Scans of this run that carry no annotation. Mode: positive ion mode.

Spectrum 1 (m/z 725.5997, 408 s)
big peaks:
685.427 663.452 608.415 607.389
mid-size peaks:
715.535 708.651 695.729 686.436 665.457 664.461 643.418 592.532 551.335 495.257 309.277 293.135 247.046 193.774

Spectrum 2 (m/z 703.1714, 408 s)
big peaks:
409.772 409.267 365.133 283.263
mid-size peaks:
497.334 496.836 496.320 467.803 438.288 389.253 380.249 371.241 247.829 233.170 193.772 175.132 137.102 117.087

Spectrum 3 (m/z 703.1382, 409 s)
big peaks:
365.137 175.130
mid-size peaks:
583.389 505.335 496.837 409.278 408.758 366.136 342.218 325.220 306.213 305.872 286.861 283.262 273.185 186.121 117.090 99.076

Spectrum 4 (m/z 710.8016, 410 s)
big peaks:
707.479 707.154 706.819 365.136
mid-size peaks:
710.803 708.162 707.824 707.563 706.473 367.140 366.139 233.179 166.124 117.086 108.084
small peaks:
186.121 175.130 99.074

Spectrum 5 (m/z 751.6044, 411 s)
big peaks:
751.610 166.127 137.105
mid-size peaks:
679.457 563.369 447.297 331.205 291.213 273.188 253.847 233.173 215.148 186.122 175.131 157.099 117.088 115.074 108.081

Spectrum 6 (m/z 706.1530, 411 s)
big peaks:
706.147 365.136
mid-size peaks:
704.496 366.139 233.171 175.130 117.087
small peaks:
679.454 621.415 447.303 383.264 325.216 283.262 267.175 166.127 115.072 108.082 99.076

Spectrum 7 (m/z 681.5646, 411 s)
big peaks:
365.136 337.104
mid-size peaks:
681.560 366.138 175.131 137.104 117.087 108.081
small peaks:
367.267 367.141 338.109 233.173 173.114 166.123 118.088 115.069 87.039

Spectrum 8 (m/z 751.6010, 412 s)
big peaks:
751.606
mid-size peaks:
447.284 337.237 273.185 233.170 186.124 166.125 157.124 117.088 108.083
small peaks:
621.420 505.347 389.253 291.216 253.844 195.803 99.077 87.039

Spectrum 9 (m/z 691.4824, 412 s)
big peaks:
505.331 233.173 215.149 195.142 175.131 166.127 117.086 108.082
mid-size peaks:
563.380 447.293 302.204 273.191 259.848 204.157 196.139 157.122 137.105 115.070

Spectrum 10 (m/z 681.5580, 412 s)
big peaks:
365.137 337.105
mid-size peaks:
366.140 233.173 175.131 117.088
small peaks:
367.148 339.109 338.112 291.218 137.104 115.070 108.082

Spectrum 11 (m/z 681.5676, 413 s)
big peaks:
365.137 337.104
mid-size peaks:
681.564 366.142 175.129 117.087 108.082
small peaks:
338.108 291.214 233.173 166.125 157.122 137.103 115.071 101.094 99.075 87.039

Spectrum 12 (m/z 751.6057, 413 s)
big peaks:
751.610
mid-size peaks:
737.493 447.289 283.267 233.177 215.146 175.131 166.126 137.106 117.087
small peaks:
621.411 514.356 505.353 439.293 224.171 195.805 101.091 87.039

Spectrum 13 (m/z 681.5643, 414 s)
big peaks:
365.136 337.105
mid-size peaks:
681.567 366.139 338.105 233.173 175.131 117.087 108.082
small peaks:
367.142 166.124 137.104 118.092 115.071 99.074 87.039

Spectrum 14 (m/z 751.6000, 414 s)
big peaks:
751.604
mid-size peaks:
679.460 389.258 318.228 284.269 273.187 215.154 206.135 195.145 186.122 185.113 175.132 117.087
small peaks:
563.377 447.296 374.278 283.255 157.118

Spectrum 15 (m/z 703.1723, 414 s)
big peaks:
365.135 117.086
mid-size peaks:
700.736 612.924 554.870 554.365 468.323 438.293 409.769 366.139 283.263 267.184 247.828 244.161 233.174 175.129 157.122 99.076

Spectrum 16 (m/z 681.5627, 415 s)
big peaks:
365.136 337.104
mid-size peaks:
681.567 366.138 338.108 233.171 175.132 117.088 108.081
small peaks:
367.142 204.153 195.149 137.103 115.072

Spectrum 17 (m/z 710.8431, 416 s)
big peaks:
707.156 366.137 365.135
mid-size peaks:
708.637 708.582 707.603 707.556 707.489 505.339 389.254 367.143 337.100 291.221 279.199 244.164 233.177 166.126 137.102

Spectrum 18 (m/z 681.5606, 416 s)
big peaks:
365.137 337.104
mid-size peaks:
681.566 366.140 338.110 175.131 117.087 108.082
small peaks:
625.379 513.254 367.146 291.215 233.176 166.121

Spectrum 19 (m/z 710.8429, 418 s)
big peaks:
708.585 707.574 365.137
mid-size peaks:
708.715 707.164 707.137 621.432 366.142 233.171 186.126 185.123 175.137 108.080 99.075
small peaks:
707.634 337.107 264.185 166.126

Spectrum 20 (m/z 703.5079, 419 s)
big peaks:
365.135 175.131
mid-size peaks:
701.278 699.274 611.889 438.300 366.144 322.202 309.274 283.258 262.128 233.197 233.174 213.789 177.117 158.123 133.086 117.088

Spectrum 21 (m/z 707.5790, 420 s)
big peaks:
707.574 366.140 365.136
mid-size peaks:
389.254 337.111 291.221 235.165 195.147 117.087 108.083 99.076
small peaks:
679.458 663.460 661.687 349.270 279.211 234.181 215.142

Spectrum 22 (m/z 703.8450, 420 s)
big peaks:
365.138
mid-size peaks:
483.344 366.142 365.091 291.216 175.133 166.129 157.120 117.089 115.068
small peaks:
701.145 698.819 429.112 380.780 309.274 283.272 233.846 99.077

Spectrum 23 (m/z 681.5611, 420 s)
big peaks:
365.136 337.104
mid-size peaks:
681.564 366.139 338.106
small peaks:
367.138 337.064 233.177 175.130 117.090 108.082

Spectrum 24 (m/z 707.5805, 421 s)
big peaks:
707.582 365.135
mid-size peaks:
366.136 233.173 175.132 157.121 117.088
small peaks:
679.465 325.220 317.893 309.277 273.192 244.162 186.117 137.105 108.079 99.074 87.038

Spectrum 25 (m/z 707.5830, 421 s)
big peaks:
707.584 365.137
mid-size peaks:
366.142 233.175 215.146 166.126 117.087 115.074 108.079 99.074
small peaks:
669.727 563.378 367.135 337.103 195.806 186.135 137.106 87.038

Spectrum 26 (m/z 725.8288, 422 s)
big peaks:
725.825 664.454 663.451 607.390
mid-size peaks:
691.421 686.459 608.396 580.240 551.350 495.275 466.316 438.290 363.920 330.885 203.103 181.087 108.076 99.079

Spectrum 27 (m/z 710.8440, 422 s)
big peaks:
708.583 707.582 366.138 365.137
mid-size peaks:
707.149 505.336 427.299 349.260 291.219 273.184 233.175 215.151 175.132 166.126 159.135 137.105 117.086 108.081

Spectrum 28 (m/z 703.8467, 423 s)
big peaks:
365.137
mid-size peaks:
366.139 349.257 309.287 306.211 291.220 283.259 233.176 176.134 175.133 166.128 117.086 108.082 101.091
small peaks:
701.962 253.187 115.070 87.041

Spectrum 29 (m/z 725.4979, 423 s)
big peaks:
725.494 663.461 607.396
mid-size peaks:
685.434 664.460 621.423 608.391 496.277 495.266 439.198 417.253 232.116 203.090 194.103 166.992 117.089 99.084 87.040

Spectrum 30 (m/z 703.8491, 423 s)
big peaks:
365.138 117.087
mid-size peaks:
366.132 309.276 291.221 233.174 175.134 166.129 108.081 101.090 87.039
small peaks:
328.188 305.866 287.187 203.096 137.092 117.107 99.078

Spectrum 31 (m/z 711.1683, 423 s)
big peaks:
708.583 707.583 366.139 365.137
mid-size peaks:
708.491 621.422 368.139 367.142 331.216 233.173 206.143 204.159 175.131 166.127 117.088 108.081 99.077 87.039

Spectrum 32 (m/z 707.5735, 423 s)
big peaks:
707.580 365.137
mid-size peaks:
366.137 166.126 137.102 117.087 108.084
small peaks:
563.379 367.137 284.271 283.263 233.172 195.148 176.137 175.132 118.092 115.069 75.041

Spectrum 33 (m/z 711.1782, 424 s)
big peaks:
708.583 707.579 366.142 365.136 175.131 166.125
mid-size peaks:
505.334 447.293 233.176 215.151 195.148 186.124 159.135 157.118 137.105 117.089 108.078 99.074

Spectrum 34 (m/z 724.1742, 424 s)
big peaks:
664.454 663.452
mid-size peaks:
724.179 685.439 608.390 607.385 551.342 439.204 438.285 397.379 371.258 309.273 257.891 250.993 232.807 166.121 157.106 117.086

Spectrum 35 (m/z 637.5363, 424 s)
big peaks:
637.538
mid-size peaks:
635.429 145.965
small peaks:
471.275 392.297 379.052 365.134 355.965 337.110 323.145 310.054 297.042 283.267 271.119 253.136 219.115 217.097 199.079

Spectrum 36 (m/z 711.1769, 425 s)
big peaks:
709.591 708.581 707.581 366.137 365.136 233.175 137.104 117.086
mid-size peaks:
679.448 621.408 505.343 235.154 175.131 157.120 115.070 108.082 101.090 87.041

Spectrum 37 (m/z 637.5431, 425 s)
big peaks:
637.538
mid-size peaks:
551.509 482.727 451.950 438.804 407.324 400.079 338.141 285.242 271.879 217.103 215.176 141.086
small peaks:
617.657 369.954 283.250 238.111 237.120

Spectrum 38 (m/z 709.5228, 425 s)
big peaks:
707.578 365.137
mid-size peaks:
706.488 706.147 366.139 233.173 215.146 195.147 186.126 166.124 117.085
small peaks:
707.489 543.388 337.107 273.186 264.184 224.168 115.070

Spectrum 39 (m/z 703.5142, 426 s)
big peaks:
365.135 233.174 175.130 117.087
mid-size peaks:
483.348 366.138 309.278 309.229 291.210 176.130 166.125 157.118 137.103 118.091 115.072 108.082 99.074 87.040

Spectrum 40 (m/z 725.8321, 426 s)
big peaks:
725.826 663.451
mid-size peaks:
685.430 665.469 664.459 621.426 608.390 607.397 495.280 402.939 305.884 233.173 186.123 175.131 174.071 157.122 108.084 84.038

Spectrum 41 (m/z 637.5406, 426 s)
big peaks:
637.537
mid-size peaks:
350.338 309.260
small peaks:
590.031 589.504 446.846 332.790 313.012 308.997 308.850 228.092 218.181 193.772 180.987 171.015 170.079 163.089 156.993

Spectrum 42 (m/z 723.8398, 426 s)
big peaks:
664.459 663.463 607.389 551.333 283.262 115.075
mid-size peaks:
723.842 685.424 679.464 552.336 495.279 444.777 409.272 356.220 302.201 203.087 175.137 87.045

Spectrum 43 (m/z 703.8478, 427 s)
big peaks:
365.137 233.175 175.131 117.087
mid-size peaks:
658.469 643.383 367.266 366.144 349.259 283.266 195.146 166.123 157.120 115.069 108.080 101.094 99.078 87.041

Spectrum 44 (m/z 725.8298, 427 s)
big peaks:
725.830
mid-size peaks:
685.440 664.458 663.447 607.391 551.330 495.250 467.813 467.308 439.210 291.219 244.166 233.171 232.116 175.134 174.062 157.119 117.087

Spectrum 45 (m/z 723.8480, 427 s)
big peaks:
664.453 663.459 608.382 607.393 551.323
mid-size peaks:
685.453 665.472 621.430 505.334 496.824 495.264 329.176 283.262 232.117 215.144 175.131 174.074 166.124

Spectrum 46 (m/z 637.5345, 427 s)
big peaks:
637.539
mid-size peaks:
283.269
small peaks:
635.162 615.415 533.310 502.007 450.481 440.835 437.001 379.294 337.101 323.297 311.037 290.152 283.078 217.101 216.023 176.144

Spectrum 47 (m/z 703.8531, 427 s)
big peaks:
365.136 175.133 117.087
mid-size peaks:
367.269 309.286 292.220 291.219 262.196 233.175 166.127 159.138 157.120 137.103 118.090 115.072 108.081 99.078 87.038

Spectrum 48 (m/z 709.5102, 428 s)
big peaks:
707.580 365.136
mid-size peaks:
505.346 366.141 233.178 117.087 108.081
small peaks:
706.140 447.288 273.171 244.164 243.155 224.173 186.124 175.130 166.127 101.092 81.025

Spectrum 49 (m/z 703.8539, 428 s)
big peaks:
365.135 175.133 117.086
mid-size peaks:
366.134 309.283 283.263 233.176 195.148 176.134 166.128 137.107 108.083 99.076
small peaks:
407.225 291.213 253.189 234.178 159.139

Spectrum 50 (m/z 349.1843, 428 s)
big peaks:
349.184
small peaks:
347.301 347.248 347.161 347.102 337.993 304.822 303.140 295.682 289.137 283.170 263.162 234.001 232.152 226.090 213.891 190.029

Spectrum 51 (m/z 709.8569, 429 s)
big peaks:
707.580 365.133
mid-size peaks:
706.148 447.291 366.140 235.161 215.144 195.148 175.131 166.124 137.105 117.088 108.081 99.078
small peaks:
224.168 206.140 186.124 115.074

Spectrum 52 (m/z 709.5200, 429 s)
big peaks:
707.579 365.136
mid-size peaks:
505.336 366.140 302.210 273.190 233.174 215.146 195.801 195.145 186.123 175.131 166.126 157.119 137.103 117.088 108.082 99.077

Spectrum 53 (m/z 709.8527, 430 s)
big peaks:
707.583 365.137
mid-size peaks:
505.340 447.289 366.140 331.228 291.219 273.186 253.848 233.173 215.151 175.129 166.125 137.104 117.089 108.082 101.092 99.077

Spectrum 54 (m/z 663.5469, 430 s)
big peaks:
659.985 607.387 552.334 551.329 514.297 511.970 496.264 447.306 438.795 351.221 337.109 279.231 257.023 251.045 233.170 175.129 147.115 123.072

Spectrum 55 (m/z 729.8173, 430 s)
big peaks:
726.508 726.161 725.834
mid-size peaks:
729.818 727.606 726.826 726.592 726.392 725.482 685.424 505.328 310.284 309.279 115.071 108.081
small peaks:
679.468 622.411 315.205

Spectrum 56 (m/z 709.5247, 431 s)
big peaks:
365.136
mid-size peaks:
707.583 622.419 505.340 366.140 273.189 215.148 175.130 166.125 137.104 117.088 115.074 108.081
small peaks:
563.378 367.140 244.161 195.807 81.026

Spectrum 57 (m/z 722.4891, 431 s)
big peaks:
718.500 664.441 663.452 608.393 607.393 603.904 551.322 467.309 439.279 410.777 351.227 293.204 286.859 267.836 247.829 175.132 117.089 99.075

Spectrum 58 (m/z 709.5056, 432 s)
big peaks:
707.581 365.137
mid-size peaks:
621.414 563.380 366.140 233.171 215.147 195.146 175.128 166.129 137.104 117.090 87.041
small peaks:
706.152 505.343 157.122 157.098 99.078

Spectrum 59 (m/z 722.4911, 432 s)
big peaks:
664.468 663.456 607.384 505.341 496.826 496.327 467.814 467.320 438.798 438.281 409.270 331.231 306.211 291.217 247.832 233.173 175.132 157.100

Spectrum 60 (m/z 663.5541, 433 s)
big peaks:
663.551
mid-size peaks:
608.423 552.330 551.327 496.266 439.215
small peaks:
647.934 598.043 430.764 361.267 284.271 224.096 195.116 179.111 165.000 138.103 117.084 108.080

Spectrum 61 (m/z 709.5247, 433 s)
big peaks:
365.137
mid-size peaks:
707.582 563.370 366.131 254.185 253.841 244.165 233.176 215.147 195.148 186.121 175.131 166.125 137.105 117.086 108.080 99.077 87.039

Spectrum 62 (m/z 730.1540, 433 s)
big peaks:
726.836 726.497 726.169
mid-size peaks:
727.593 727.166 726.593 725.845 725.752 655.367 621.420 396.325 338.131 318.226 310.285 257.053 175.133 174.065 117.085

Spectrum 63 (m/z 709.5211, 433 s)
big peaks:
707.574 365.134
mid-size peaks:
398.276 366.138 233.169 215.150 204.154 195.802 195.146 186.122 175.131 166.125 157.120 137.103 117.087 108.082 99.076
small peaks:
389.253

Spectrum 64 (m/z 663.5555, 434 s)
big peaks:
663.553
mid-size peaks:
607.381 552.332 323.148
small peaks:
639.879 631.478 600.914 479.780 439.020 365.149 351.208 339.358 299.265 235.025 221.023 216.994 195.136 156.988

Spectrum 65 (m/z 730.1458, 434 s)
big peaks:
730.154 726.828 726.500 726.168 117.086
mid-size peaks:
727.508 727.163 726.593 725.853 686.445 389.259 309.283 233.175 175.131 166.126 118.092 108.081 101.092

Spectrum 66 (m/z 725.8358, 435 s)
big peaks:
725.829
mid-size peaks:
723.839 664.462 663.459 438.291 267.179 233.169 175.133 117.086
small peaks:
724.176 679.460 607.385 551.337 467.305 415.245 273.188 166.125 108.081

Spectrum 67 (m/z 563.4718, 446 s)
big peaks:
310.310 282.279 209.116
mid-size peaks:
563.475 327.327 311.312 309.330 299.303 283.285 281.292 237.109
small peaks:
547.026 328.340 312.313 293.171 191.104 164.967 113.020

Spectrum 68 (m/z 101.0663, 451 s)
big peaks:
101.067
mid-size peaks:
98.003 89.996
small peaks:
90.932

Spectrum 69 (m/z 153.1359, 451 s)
big peaks:
153.136
small peaks:
149.959 129.954 120.964 117.931 102.949 81.061

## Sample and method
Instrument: maXis
Run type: blank
Dataset: DrugMetabolism
Keywords: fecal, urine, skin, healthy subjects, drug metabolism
